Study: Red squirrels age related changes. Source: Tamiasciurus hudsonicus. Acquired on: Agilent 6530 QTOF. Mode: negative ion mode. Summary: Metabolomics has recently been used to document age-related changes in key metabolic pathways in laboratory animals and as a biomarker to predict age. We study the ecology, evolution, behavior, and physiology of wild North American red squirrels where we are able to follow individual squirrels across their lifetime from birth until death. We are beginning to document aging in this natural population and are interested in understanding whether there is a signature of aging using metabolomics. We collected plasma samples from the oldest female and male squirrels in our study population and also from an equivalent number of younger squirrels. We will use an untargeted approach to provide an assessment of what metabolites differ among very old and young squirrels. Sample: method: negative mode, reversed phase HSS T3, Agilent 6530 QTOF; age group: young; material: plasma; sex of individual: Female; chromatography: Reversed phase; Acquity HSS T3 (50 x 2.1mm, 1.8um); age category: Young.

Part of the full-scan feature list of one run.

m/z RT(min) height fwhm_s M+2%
313.235 22.81 3.3e3 5 -
614.521 22.81 2.2e3 3 -
626.321 22.81 2.0e3 5 -
355.321 22.82 4.1e3 3 -
408.162 22.82 3.7e3 7 -
417.142 22.82 2.8e3 3 -
987.677 22.82 3.1e3 3 -
440.187 22.82 2.6e3 4 -
540.330 22.82 2.6e3 5 -
542.337 22.82 2.5e3 3 -
564.240 22.82 2.1e3 2 -
564.331 22.82 2.0e3 7 -
419.138 22.82 1.9e3 3 -
532.303 22.83 8.2e3 3 -
427.165 22.83 5.5e3 4 -
429.168 22.83 3.5e3 2 -
929.633 22.83 2.8e3 2 -
522.276 22.83 2.5e3 3 -
600.291 22.83 2.3e3 3 -
415.317 22.83 2.2e3 4 -
477.180 22.83 1.7e3 5 -
299.259 22.84 7.9e3 3 -
566.346 22.84 2.8e3 9 -
496.338 22.84 2.1e3 2 -
595.288 22.84 2.0e3 3 -
817.609 22.84 1.7e3 6 -
173.961 22.84 1.6e3 4 -
735.393 22.85 7.2e3 3 -
494.325 22.85 6.3e3 3 -
446.334 22.85 3.4e3 3 -
174.955 22.85 2.2e3 10 -
613.398 22.87 5.4e3 4 47
792.610 22.87 3.8e3 2 -
557.453 22.87 2.8e3 4 -
618.394 22.87 2.4e3 6 -
362.284 22.87 2.1e3 3 -
353.302 22.87 2.0e3 4 -
619.405 22.87 1.8e3 4 -
369.243 22.87 1.1e4 4 -
823.633 22.87 6.9e3 4 47
652.407 22.87 6.6e3 4 -
848.655 22.87 5.9e3 3 -
811.677 22.87 5.7e3 4 -
640.426 22.87 5.5e3 4 -
637.521 22.87 5.3e3 2 -
432.140 22.87 5.2e3 3 -
385.190 22.87 4.5e3 4 -
663.413 22.87 4.3e3 6 -
611.396 22.87 3.7e3 4 -
544.354 22.87 3.4e3 3 -
591.425 22.87 2.8e3 4 -
491.357 22.87 2.8e3 11 -
592.410 22.87 2.7e3 4 -
481.325 22.87 2.2e3 7 -
409.169 22.87 2.1e3 4 -
624.431 22.87 2.0e3 5 -
706.414 22.87 1.9e3 5 -
686.432 22.87 1.9e3 4 -
629.400 22.87 1.8e3 5 -
863.622 22.87 1.7e3 3 -
942.671 22.87 1.7e3 3 -
414.198 22.87 1.6e3 4 -
416.078 22.88 9.2e3 3 95
644.411 22.88 8.8e3 4 23
651.528 22.88 8.6e3 2 24
764.617 22.88 8.5e3 3 -
412.125 22.88 7.6e3 3 -
661.522 22.88 7.2e3 4 -
418.156 22.88 7.1e3 5 44
688.436 22.88 6.4e3 4 -
534.320 22.88 6.3e3 4 -
442.168 22.88 6.0e3 4 -
610.393 22.88 5.7e3 4 -
414.125 22.88 5.7e3 3 -
215.032 22.88 5.7e3 3 -
191.860 22.88 5.5e3 3 -
363.208 22.88 5.2e3 5 -
400.157 22.88 5.2e3 4 -
873.645 22.88 5.1e3 4 36
193.857 22.88 5.1e3 3 -
424.149 22.88 4.8e3 4 -
372.141 22.88 4.1e3 3 -
778.595 22.88 3.4e3 3 -
420.070 22.88 3.2e3 3 -
879.664 22.88 3.2e3 4 -
740.520 22.88 3.1e3 3 -
805.658 22.88 3.0e3 3 -
898.661 22.88 2.9e3 4 -
353.182 22.88 2.4e3 2 -
390.127 22.88 2.3e3 4 -
628.396 22.88 2.2e3 4 -
832.602 22.88 2.2e3 2 -
744.550 22.88 2.2e3 3 -
891.618 22.88 2.0e3 4 58
381.107 22.88 1.9e3 4 -
665.420 22.88 1.8e3 4 -
661.410 22.88 1.7e3 4 -
387.207 22.89 1.1e4 3 41
669.424 22.89 8.5e3 4 27
712.435 22.89 7.7e3 4 -
